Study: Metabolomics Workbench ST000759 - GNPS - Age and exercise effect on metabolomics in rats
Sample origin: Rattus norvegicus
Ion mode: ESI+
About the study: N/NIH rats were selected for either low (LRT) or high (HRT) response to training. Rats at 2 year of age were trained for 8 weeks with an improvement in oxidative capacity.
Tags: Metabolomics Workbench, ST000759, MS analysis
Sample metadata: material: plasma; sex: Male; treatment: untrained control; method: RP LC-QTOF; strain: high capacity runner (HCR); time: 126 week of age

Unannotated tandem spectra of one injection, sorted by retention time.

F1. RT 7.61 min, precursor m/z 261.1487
{"peak_mz": [82.9975, 98.9750, 98.9818, 140.0017, 141.0046, 141.0423, 159.0283, 159.9953, 160.0337, 201.0102, 201.0653, 244.1165],
 "rel_int": [161, 1000, 509, 157, 946, 893, 112, 448, 672, 125, 941, 138]}

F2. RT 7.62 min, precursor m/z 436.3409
{"peak_mz": [57.0739, 88.1156, 113.1330, 149.0225, 167.0344, 261.1463, 279.1610, 353.1878, 391.2826, 436.3413],
 "rel_int": [21, 37, 16, 707, 82, 50, 126, 29, 652, 1000]}

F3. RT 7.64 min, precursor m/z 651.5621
{"peak_mz": [59.0634, 88.1143, 100.1154, 184.0716, 261.1000, 261.1214, 264.2683, 296.2991, 413.2585, 534.5138, 552.5417, 563.4133, 564.4145, 593.4395, 633.6253, 641.5053],
 "rel_int": [1000, 230, 147, 119, 237, 166, 477, 152, 179, 203, 414, 279, 348, 71, 222, 802]}

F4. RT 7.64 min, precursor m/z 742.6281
{"peak_mz": [100.1109, 120.9613, 164.0096, 184.0774, 350.3457, 352.3546, 579.5343, 579.5482, 598.4924, 601.5113, 601.5331, 617.5113, 641.5106, 657.5015, 680.4665, 699.4917, 707.5166, 707.5732, 707.6014, 742.6331],
 "rel_int": [203, 15, 29, 18, 17, 101, 54, 43, 22, 93, 33, 22, 288, 161, 23, 87, 119, 36, 24, 1000]}

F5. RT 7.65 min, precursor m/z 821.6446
{"peak_mz": [638.5821, 761.4124, 762.5737, 763.6015, 819.0288, 821.6462],
 "rel_int": [114, 7, 199, 14, 5, 1000]}

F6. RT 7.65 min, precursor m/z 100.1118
{"peak_mz": [55.0578, 83.0877, 100.1144],
 "rel_int": [862, 815, 1000]}

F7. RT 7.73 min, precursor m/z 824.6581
{"peak_mz": [184.0731, 641.5519, 652.5969, 765.5364, 776.5922, 812.6254, 813.6796],
 "rel_int": [744, 24, 115, 41, 197, 24, 1000]}

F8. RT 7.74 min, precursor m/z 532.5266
{"peak_mz": [55.0210, 89.0036, 89.0606, 115.0240, 133.0871, 143.0155, 151.0968, 161.0256, 233.1967, 277.2170, 319.2809, 329.2145, 333.3075, 347.2194, 403.2216, 515.3608, 515.4125, 532.5274],
 "rel_int": [33, 22, 84, 42, 37, 345, 347, 44, 25, 51, 33, 377, 26, 34, 38, 47, 1000, 923]}

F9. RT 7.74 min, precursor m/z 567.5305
{"peak_mz": [88.1143, 95.0847, 100.1177, 177.1403, 265.2410, 265.2587, 283.2568, 283.2728, 531.5125, 549.5302, 567.5231],
 "rel_int": [329, 94, 194, 344, 421, 105, 326, 109, 447, 454, 1000]}

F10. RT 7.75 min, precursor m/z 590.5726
{"peak_mz": [59.0628, 88.1200, 89.0631, 133.0867, 177.1159, 195.1225, 200.2367, 291.2276, 310.3006, 377.3387, 391.3434, 573.3926, 588.5858, 590.5687],
 "rel_int": [8, 7, 34, 55, 36, 313, 103, 12, 48, 49, 22, 17, 18, 1000]}

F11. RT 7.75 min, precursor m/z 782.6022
{"peak_mz": [184.0727, 362.2716, 363.2834, 421.3213, 422.3247, 599.4933, 641.5812, 723.4899, 780.0984],
 "rel_int": [470, 32, 24, 29, 27, 39, 1000, 86, 23]}

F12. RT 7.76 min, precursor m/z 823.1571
{"peak_mz": [184.0737, 626.5807, 627.5800, 652.5994, 653.6101, 750.5410, 750.5739, 750.6199, 751.5800, 763.5723, 776.5663, 776.5934, 777.5983, 809.6431, 810.5501, 810.5808, 810.6519, 813.6819, 819.9899, 823.1541],
 "rel_int": [147, 121, 149, 114, 158, 64, 288, 31, 137, 41, 111, 135, 184, 1000, 22, 101, 906, 44, 22, 529]}

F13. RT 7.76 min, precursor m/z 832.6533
{"peak_mz": [184.0747, 612.6044, 627.5280, 630.6159, 649.5151, 652.6198, 670.6277, 691.6044, 773.5054, 773.5571, 774.5584, 774.6108, 774.6357, 792.5410, 803.1122, 813.6810, 829.5682, 830.0098, 830.0245, 832.6518],
 "rel_int": [23, 35, 13, 28, 89, 28, 56, 19, 102, 8, 6, 19, 41, 15, 31, 6, 6, 6, 6, 1000]}

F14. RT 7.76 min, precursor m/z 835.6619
{"peak_mz": [184.0737, 652.5970, 776.5891, 832.9883, 835.6595],
 "rel_int": [6, 109, 198, 5, 1000]}

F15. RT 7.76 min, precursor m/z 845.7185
{"peak_mz": [184.0730, 758.5721, 776.5970, 786.5460, 787.5919, 787.6639, 845.7100],
 "rel_int": [200, 49, 26, 34, 159, 1000, 223]}

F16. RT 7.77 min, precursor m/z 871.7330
{"peak_mz": [184.0731, 813.6777, 871.7297],
 "rel_int": [149, 1000, 196]}

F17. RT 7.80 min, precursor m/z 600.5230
{"peak_mz": [89.0617, 133.0857, 177.1113, 183.1743, 221.1396, 265.1635, 327.1980, 327.2520, 355.2829, 371.2222, 383.3148, 411.3428, 415.2531, 439.3772, 467.4076, 495.4392, 565.5064, 583.4393],
 "rel_int": [77, 216, 131, 46, 43, 30, 34, 95, 261, 36, 1000, 120, 920, 637, 192, 72, 58, 134]}

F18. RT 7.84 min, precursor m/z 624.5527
{"peak_mz": [263.2368, 325.2696, 327.2889, 337.2729, 339.2889, 589.5145, 606.6105, 607.5262, 624.5527],
 "rel_int": [39, 61, 497, 380, 116, 1000, 40, 54, 817]}

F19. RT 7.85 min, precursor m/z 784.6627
{"peak_mz": [184.0727, 264.2688, 282.2789, 574.5895, 586.5898, 588.6063, 604.6004, 622.6083, 643.5901, 725.5063, 766.6522, 784.6586],
 "rel_int": [23, 221, 22, 21, 128, 24, 447, 71, 50, 21, 1000, 510]}

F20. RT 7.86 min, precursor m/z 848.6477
{"peak_mz": [184.0729, 790.6276, 848.6437],
 "rel_int": [124, 687, 1000]}

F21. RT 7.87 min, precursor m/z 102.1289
{"peak_mz": [57.0739, 58.0687, 60.0479, 60.0845, 74.0999, 102.1291],
 "rel_int": [12, 39, 467, 391, 23, 1000]}

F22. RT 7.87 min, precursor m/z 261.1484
{"peak_mz": [82.9980, 98.9748, 141.0032, 141.0407, 149.0282, 158.9970, 159.0361, 167.0783, 201.0611, 201.0951],
 "rel_int": [219, 906, 714, 1000, 196, 202, 202, 311, 227, 227]}

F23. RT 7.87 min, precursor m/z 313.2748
{"peak_mz": [57.0736, 88.1120, 91.0558, 102.1242, 109.1005, 149.0226, 205.0855, 212.1183, 239.0708, 296.1989, 313.2739],
 "rel_int": [34, 58, 652, 27, 28, 1000, 201, 49, 42, 50, 600]}

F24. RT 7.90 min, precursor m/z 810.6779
{"peak_mz": [184.0726, 262.2524, 264.2686, 612.6009, 627.5276, 627.5799, 630.6128, 648.6264, 669.6076, 751.5153, 751.5756, 792.6667],
 "rel_int": [1000, 52, 148, 107, 78, 146, 388, 64, 178, 87, 329, 897]}

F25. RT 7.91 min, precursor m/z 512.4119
{"peak_mz": [89.0587, 133.0864, 177.1115, 327.1994, 495.3755, 495.4000, 495.4834, 512.4146],
 "rel_int": [35, 124, 40, 508, 52, 45, 37, 1000]}

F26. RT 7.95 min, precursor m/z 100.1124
{"peak_mz": [53.0417, 55.0573, 58.0689, 83.0875, 100.1144],
 "rel_int": [28, 1000, 23, 774, 813]}

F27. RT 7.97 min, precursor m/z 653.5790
{"peak_mz": [59.0636, 88.1103, 102.1274, 133.0923, 413.2730, 618.5535, 635.6101, 653.5779],
 "rel_int": [241, 20, 20, 7, 12, 60, 66, 1000]}

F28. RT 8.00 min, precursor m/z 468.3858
{"peak_mz": [89.0617, 133.0856, 177.1094, 195.1218, 283.1756, 451.2279, 451.3582, 468.3884],
 "rel_int": [67, 126, 79, 21, 668, 31, 222, 1000]}

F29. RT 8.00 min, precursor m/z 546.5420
{"peak_mz": [88.1126, 89.0611, 100.1128, 104.1166, 121.0684, 133.0845, 151.0965, 163.1096, 247.2080, 333.2975, 341.3011, 347.3208, 371.2332, 529.3610, 529.4371, 546.5454],
 "rel_int": [11, 52, 12, 9, 10, 31, 352, 7, 9, 57, 27, 49, 22, 64, 27, 1000]}

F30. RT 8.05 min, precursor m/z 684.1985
{"peak_mz": [147.0651, 207.0319, 221.0839, 266.9995, 281.0497, 295.1030, 324.9819, 341.0161, 355.0675, 400.9848, 429.0858, 445.1090, 474.9915, 489.0534, 684.1984],
 "rel_int": [15, 26, 49, 24, 34, 12, 6, 185, 133, 24, 282, 6, 9, 10, 1000]}

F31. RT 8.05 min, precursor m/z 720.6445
{"peak_mz": [83.0866, 100.1129, 184.0730, 253.2514, 262.2516, 263.2543, 313.1448, 369.3650, 579.5315, 585.5602, 602.5657, 603.5863, 621.6028, 660.4936, 720.6473],
 "rel_int": [17, 202, 23, 12, 23, 23, 27, 10, 438, 18, 13, 113, 33, 79, 1000]}

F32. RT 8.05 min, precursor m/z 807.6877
{"peak_mz": [184.0734, 185.0740, 579.5278, 594.6213, 624.5106, 624.5792, 624.6196, 643.5239, 666.5802, 747.4935, 748.5426, 748.6187, 764.5861, 790.6422, 807.6852],
 "rel_int": [52, 6, 5, 10, 6, 6, 47, 13, 9, 5, 8, 146, 9, 9, 1000]}

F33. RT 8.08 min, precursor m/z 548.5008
{"peak_mz": [107.0499, 149.0594, 163.1109, 167.0696, 205.1231, 219.1742, 419.3503, 475.4122, 531.4752, 548.5008],
 "rel_int": [176, 422, 62, 212, 35, 38, 907, 1000, 147, 786]}

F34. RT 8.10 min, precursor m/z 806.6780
{"peak_mz": [59.0625, 184.0722, 413.2629, 414.2675, 415.2737, 601.5193, 623.4979, 665.5876, 695.3123, 721.4705, 747.4793, 747.5992, 763.5659, 806.6677],
 "rel_int": [14, 258, 11, 18, 32, 22, 20, 15, 15, 14, 25, 23, 16, 1000]}

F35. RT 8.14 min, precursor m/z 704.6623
{"peak_mz": [59.0611, 59.0666, 86.0985, 184.0741, 185.0743, 336.2345, 370.3509, 687.3992, 687.4788, 704.6626],
 "rel_int": [48, 85, 25, 139, 18, 49, 60, 47, 71, 1000]}

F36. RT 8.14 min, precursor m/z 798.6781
{"peak_mz": [149.0232, 167.0332, 250.2511, 264.2670, 279.1624, 391.2817, 600.6066, 602.6209, 618.6144, 636.6267, 738.5721, 780.6674, 798.6740],
 "rel_int": [97, 30, 30, 195, 42, 454, 114, 41, 417, 69, 21, 1000, 972]}

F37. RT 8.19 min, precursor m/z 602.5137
{"peak_mz": [88.1134, 133.0876, 212.1176, 212.1864, 212.1946, 255.2333, 269.2443, 283.2643, 311.2951, 329.2931, 415.2597, 416.2637, 417.2558, 441.3901, 567.5413, 584.5684, 585.4662, 585.5385],
 "rel_int": [987, 91, 98, 37, 46, 121, 186, 1000, 470, 34, 51, 272, 193, 40, 60, 46, 213, 335]}

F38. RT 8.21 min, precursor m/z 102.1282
{"peak_mz": [57.0742, 58.0698, 59.9017, 60.0478, 60.0844, 74.1000, 102.1289],
 "rel_int": [13, 48, 11, 501, 383, 29, 1000]}

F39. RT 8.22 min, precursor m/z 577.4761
{"peak_mz": [57.0735, 59.0625, 102.1290, 133.0853, 149.0974, 163.1092, 187.1483, 191.0990, 191.1163, 233.1815, 247.1726, 275.1646, 413.2538, 413.2647, 413.2907, 461.3969, 493.4285, 517.3222, 517.4587, 542.3478, 560.2478, 560.3840, 577.4812],
 "rel_int": [19, 7, 10, 15, 5, 10, 9, 27, 9, 7, 45, 21, 24, 13, 18, 52, 10, 20, 241, 15, 61, 90, 1000]}

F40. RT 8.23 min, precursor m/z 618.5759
{"peak_mz": [88.0761, 88.1143, 228.2649, 283.2621, 283.2816, 370.3472, 413.2629, 414.2835, 455.3432, 601.4414, 618.5696],
 "rel_int": [42, 307, 224, 21, 31, 24, 25, 13, 13, 106, 1000]}

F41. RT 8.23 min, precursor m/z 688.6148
{"peak_mz": [89.0617, 133.0871, 177.1131, 221.1382, 309.1952, 313.2462, 341.3051, 353.2138, 369.3417, 369.3646, 387.2849, 397.2278, 415.2479, 441.2607, 503.3070, 629.4443, 653.4327, 653.4667, 653.5351, 653.5779, 670.5729, 671.4873, 671.5531, 688.6161],
 "rel_int": [11, 36, 26, 15, 5, 6, 26, 11, 12, 6, 8, 6, 7, 11, 149, 6, 6, 14, 15, 5, 6, 41, 16, 1000]}

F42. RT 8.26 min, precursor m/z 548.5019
{"peak_mz": [107.0499, 149.0594, 163.1102, 167.0695, 205.1226, 219.1754, 419.3505, 475.4128, 531.4719, 548.4999],
 "rel_int": [153, 353, 55, 211, 32, 27, 837, 1000, 148, 777]}

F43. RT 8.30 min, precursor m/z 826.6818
{"peak_mz": [184.0738, 632.6364, 654.6077, 778.6068, 808.6987, 815.6976, 826.6728],
 "rel_int": [195, 23, 84, 233, 17, 807, 1000]}

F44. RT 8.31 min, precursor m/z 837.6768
{"peak_mz": [654.6139, 778.6055, 835.0018, 837.6774],
 "rel_int": [103, 206, 5, 1000]}

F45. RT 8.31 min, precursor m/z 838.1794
{"peak_mz": [614.6159, 654.6136, 655.6186, 778.6048, 779.6100, 838.1788],
 "rel_int": [20, 696, 103, 1000, 210, 221]}

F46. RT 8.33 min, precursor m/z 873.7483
{"peak_mz": [184.0734, 786.5950, 815.6963, 873.7452],
 "rel_int": [134, 64, 1000, 354]}

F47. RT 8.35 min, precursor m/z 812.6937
{"peak_mz": [184.0719, 264.2680, 282.2784, 614.6194, 616.6337, 632.6306, 650.6407, 794.6819, 812.6879],
 "rel_int": [48, 199, 22, 128, 23, 451, 61, 1000, 532]}

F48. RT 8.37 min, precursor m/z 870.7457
{"peak_mz": [59.0627, 184.0731, 185.0756, 264.2695, 614.6245, 632.6133, 632.6259, 650.6246, 654.6074, 779.5952, 783.5698, 785.5778, 794.6779, 810.5930, 810.6674, 811.6005, 812.6127, 812.6937, 821.7074, 834.6633, 834.6981, 835.6784, 837.6756, 838.6533, 838.6830, 852.7251, 867.8787, 870.7421],
 "rel_int": [27, 64, 18, 8, 10, 10, 28, 8, 17, 8, 107, 31, 92, 17, 13, 20, 134, 52, 20, 15, 13, 13, 66, 10, 26, 9, 8, 1000]}

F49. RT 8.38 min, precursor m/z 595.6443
{"peak_mz": [59.0614, 88.1137, 311.3209, 430.3784, 508.3095, 535.4579, 595.6475],
 "rel_int": [105, 521, 34, 20, 44, 67, 1000]}

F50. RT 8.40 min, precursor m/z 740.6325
{"peak_mz": [118.1247, 309.2772, 350.3398, 395.3499, 395.3818, 439.3198, 439.3384, 453.3520, 467.3708, 495.4048, 523.4548, 551.5030, 557.4974, 565.5172, 579.5367, 653.4191, 680.5166, 680.5631, 681.4680, 681.5132, 705.5726, 722.5862, 740.6329],
 "rel_int": [19, 11, 89, 16, 10, 28, 24, 92, 462, 14, 23, 152, 26, 14, 29, 13, 26, 13, 41, 63, 28, 13, 1000]}

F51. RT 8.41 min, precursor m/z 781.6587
{"peak_mz": [59.0660, 132.1371, 146.9815, 184.0709, 282.2775, 321.2095, 488.2788, 597.4736, 598.4860, 630.6122, 648.6130, 648.6402, 661.4930, 721.4471, 721.4733, 721.5193, 721.5785, 722.4741, 722.5357, 728.6218, 746.5956, 746.6292, 746.6514, 764.4918, 764.5212, 764.5981, 764.6416, 781.6568],
 "rel_int": [31, 23, 28, 58, 47, 24, 32, 24, 174, 72, 34, 44, 35, 30, 58, 212, 363, 252, 26, 26, 22, 27, 51, 22, 54, 38, 35, 1000]}
